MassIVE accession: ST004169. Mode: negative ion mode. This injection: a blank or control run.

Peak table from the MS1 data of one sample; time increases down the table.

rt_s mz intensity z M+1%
1459 146.0174 1.8e5 - -
1459 155.0698 1.5e5 - -
1459 291.0261 1.4e5 - -
1459 314.0420 1.4e5 - -
1459 186.9965 1.3e5 - -
1459 168.0299 1.3e5 - -
1459 199.0361 1.3e5 - -
1459 119.0335 1.3e5 - -
1459 109.9981 1.0e5 - -
1462 170.1172 1.7e5 - -
1462 225.0426 1.6e5 - -
1462 79.9554 1.2e5 - -
1464 183.0213 1.7e5 - -
1464 338.0531 1.7e5 - -
1464 248.0315 1.6e5 - -
1464 89.0359 1.5e5 - -
1464 200.1723 1.5e5 - -
1464 324.0459 1.5e5 - -
1464 237.0902 1.3e5 - -
1466 238.0463 1.6e5 - -
1466 280.2635 1.5e5 - -
1466 125.0957 1.4e5 - -
1468 295.0206 1.7e5 - -
1468 88.0045 1.6e5 - -
1468 204.0229 1.5e5 - -
1468 347.0455 1.5e5 - -
1468 264.0341 1.5e5 - -
1468 306.0364 1.4e5 - -
1468 216.0039 1.2e5 - -
1468 169.1220 1.0e5 - -
1469 210.0409 1.4e5 - -
1469 143.9343 1.1e5 - -
1469 395.0454 1.0e5 - -
1471 170.0219 1.7e5 - -
1471 231.0148 1.5e5 - -
1471 395.0263 1.5e5 - -
1471 162.0293 1.2e5 - -
1471 331.0312 1.2e5 - -
1473 256.0366 1.8e5 - -
1473 175.0140 1.7e5 - -
